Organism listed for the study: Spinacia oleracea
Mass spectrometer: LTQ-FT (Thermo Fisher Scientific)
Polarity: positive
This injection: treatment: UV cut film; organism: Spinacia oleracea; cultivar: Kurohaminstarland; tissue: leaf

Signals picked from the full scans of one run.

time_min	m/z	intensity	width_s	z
25.03	262.056	1.6e4	5	-
25.03	174.707	1.4e4	7	-
25.03	378.030	8.3e3	59	-
25.03	502.603	7.6e3	10	-
25.06	522.603	3.1e4	8	-
25.06	460.705	2.1e4	17	-
25.06	347.076	1.9e4	8	-
25.06	394.896	1.8e4	12	-
25.06	348.415	1.5e4	7	3
25.06	368.566	1.5e4	15	-
25.06	544.204	1.4e4	8	-
25.06	522.619	9.3e3	8	-
25.06	223.472	8.3e3	8	-
25.06	614.235	7.5e3	23	-
25.09	1062.240	2.5e4	8	1
25.09	460.699	2.1e4	7	-
25.09	425.265	2.0e4	10	-
25.09	502.580	1.9e4	19	-
25.09	1071.469	1.5e4	12	2
25.09	368.562	1.4e4	13	-
25.09	174.369	1.4e4	10	-
25.09	345.527	1.1e4	7	-
25.09	261.560	9.5e3	13	-
25.09	1333.024	9.4e3	12	-
25.09	269.797	7.9e3	32	-
25.09	127.334	7.8e3	19	-
25.09	179.864	7.6e3	13	-
25.12	539.607	9.5e3	25	-
25.12	425.279	8.1e3	22	-
25.12	394.901	7.6e3	10	-
25.14	709.309	1.8e4	7	-
25.17	1179.510	2.5e4	6	-
25.17	588.260	2.1e4	7	-
25.17	394.880	1.5e4	13	-
25.17	502.570	1.4e4	25	-
25.17	425.254	1.4e4	18	-
25.17	460.690	1.2e4	18	-
25.20	381.036	9.5e3	32	-
25.20	567.136	9.5e3	6	-
25.20	921.303	9.2e3	12	-
25.23	368.556	1.0e4	22	-
25.25	308.001	1.1e4	10	-
25.25	871.397	7.9e3	6	-
25.25	818.413	7.7e3	34	-
25.31	614.245	1.8e4	20	-
25.31	552.821	1.4e4	7	-
25.34	1123.682	2.1e4	44	-
25.36	693.278	1.2e4	9	-
25.36	867.403	1.2e4	7	1
25.39	350.117	2.1e4	23	-
25.39	394.889	1.2e4	7	-
25.42	691.050	1.9e4	9	-
25.45	680.191	1.2e4	6	-
25.45	468.191	9.7e3	7	-
25.48	236.184	2.2e4	38	-
25.50	226.437	1.5e4	5	-
25.53	691.042	2.5e4	18	-
25.53	552.830	2.3e4	18	-
25.53	679.801	1.9e4	5	-
25.53	695.294	1.9e4	14	1
25.53	345.523	8.4e3	15	-
25.56	552.840	1.9e4	18	-
25.56	394.886	1.6e4	6	-
25.56	339.654	1.5e4	8	-
25.56	502.583	1.5e4	18	-
25.56	1382.029	1.4e4	26	-
25.56	460.702	1.2e4	15	-
25.56	1150.068	1.1e4	8	2
25.56	1287.575	1.1e4	9	-
25.56	378.030	9.7e3	21	1
25.56	368.561	9.7e3	11	-
25.58	425.263	1.3e4	8	-
25.58	818.915	7.5e3	10	-
25.64	552.823	1.2e4	18	-
25.64	266.233	8.7e3	41	-
25.64	249.206	8.5e3	33	-
25.66	1124.685	1.5e4	44	-
25.66	691.013	1.5e4	10	-
25.66	541.282	1.5e4	44	-
25.66	614.236	1.4e4	12	-
25.66	552.813	1.2e4	10	-
25.66	1120.733	1.2e4	48	-
25.66	394.871	1.0e4	12	-
25.66	460.679	7.7e3	5	-
25.69	523.146	3.0e4	8	1
25.69	551.854	8.3e3	18	-
25.69	405.207	7.8e3	44	-
25.72	763.283	1.8e4	8	1
25.72	679.370	1.6e4	8	1
25.75	614.294	1.5e4	5	-
25.75	875.225	1.4e4	8	-
25.75	1013.224	1.3e4	6	-
25.75	552.863	1.3e4	17	-
25.75	309.998	1.1e4	65	-
25.75	308.001	8.9e3	22	-
25.75	253.557	7.5e3	6	-
25.77	350.117	2.7e4	10	1
25.77	693.278	1.7e4	11	-
25.77	1139.657	1.3e4	42	-
25.77	1115.390	9.1e3	6	-
25.80	1043.234	1.6e4	10	-
25.80	1382.055	1.5e4	19	-
25.80	304.640	7.5e3	43	-
25.82	552.832	1.4e4	31	-
25.82	425.262	1.1e4	22	-
25.85	552.848	1.2e4	12	-
25.85	376.033	7.5e3	52	-
25.88	425.248	2.2e4	15	-
25.88	502.567	2.2e4	5	-
25.88	460.686	2.1e4	17	-
25.88	368.549	1.5e4	12	-
25.88	266.233	8.1e3	26	-
25.91	1078.474	2.6e4	16	2
25.91	269.064	2.3e4	11	-
25.91	552.811	2.2e4	16	-
25.91	361.092	2.1e4	11	-
25.91	357.760	2.0e4	7	-
25.91	1105.610	1.9e4	14	-
25.91	1090.272	1.9e4	11	1
25.91	179.043	1.9e4	12	-
25.91	368.544	1.6e4	9	-
25.91	179.041	1.5e4	9	-
25.91	536.635	1.5e4	7	-
25.91	1350.823	1.1e4	11	-
25.91	886.236	9.8e3	16	-
25.91	269.068	9.6e3	9	-
25.94	789.749	2.6e4	26	-
25.94	460.693	2.3e4	11	-
25.94	502.573	2.3e4	13	-
25.94	425.254	2.1e4	18	-
25.94	921.357	1.7e4	28	-
25.94	368.553	1.5e4	16	-
25.94	357.755	1.3e4	9	-
25.94	345.520	1.2e4	12	-
25.94	537.151	1.0e4	7	-
25.94	268.569	9.1e3	11	-
25.94	537.157	7.4e3	9	1
25.97	614.268	2.9e4	20	-
25.97	552.841	2.6e4	21	-
25.97	789.765	2.5e4	7	-
25.97	502.584	2.1e4	7	-
25.97	394.889	1.8e4	21	-
25.97	425.267	1.7e4	24	-
25.97	460.702	1.4e4	22	-
25.97	368.563	1.2e4	27	-
25.97	308.001	1.1e4	27	-
25.97	378.030	9.1e3	11	-
25.97	345.525	8.8e3	7	-
26.00	394.894	1.2e4	17	-
26.03	1213.402	2.6e4	9	1
26.06	1093.495	1.5e4	7	-
26.06	763.284	8.0e3	7	-
26.09	610.213	1.1e4	60	-
26.15	691.072	1.5e4	7	-
26.15	614.289	1.5e4	14	-
26.15	381.036	1.1e4	70	-
26.15	394.904	1.0e4	16	-
26.15	460.720	9.8e3	14	-
26.15	595.131	9.3e3	7	-
26.18	809.397	1.7e4	21	-
26.18	769.387	8.6e3	10	-
26.18	818.914	8.1e3	16	-
26.21	679.371	1.2e4	7	1
26.23	762.349	1.9e4	7	-
26.23	783.164	1.6e4	7	-
26.23	1139.656	1.5e4	52	-
26.23	614.276	1.5e4	16	-
26.23	382.030	7.9e3	33	-
26.26	308.001	9.6e3	10	-
26.29	551.854	1.1e4	28	-
26.29	765.299	9.6e3	5	-
26.29	523.109	9.2e3	21	-
26.32	1123.682	2.3e4	52	1
26.35	405.207	8.8e3	95	-
26.38	1140.659	1.3e4	50	-
26.38	249.206	7.9e3	30	-
26.38	625.277	7.4e3	19	-
26.41	308.001	1.3e4	9	-
26.44	1414.654	2.3e4	9	1
26.44	614.256	2.1e4	29	-
26.44	1119.525	2.1e4	7	1
26.44	921.371	1.3e4	13	-
26.44	1105.637	1.2e4	14	-
26.44	679.370	1.1e4	13	-
26.44	359.737	7.8e3	88	-
26.44	587.219	7.8e3	9	-
26.47	614.240	1.9e4	7	-
26.47	812.419	1.3e4	34	-
26.47	503.337	7.8e3	7	-
26.50	394.244	1.2e4	7	-
26.50	693.278	1.0e4	9	-
26.50	771.402	8.6e3	9	-
26.53	377.217	3.0e4	9	-
26.53	465.233	9.2e3	7	-
26.53	781.294	9.0e3	7	-
26.56	825.428	1.0e4	7	1
26.56	308.001	9.2e3	9	-
26.59	541.282	1.5e4	22	-
26.59	1382.048	1.1e4	18	-
26.59	539.596	7.4e3	41	1
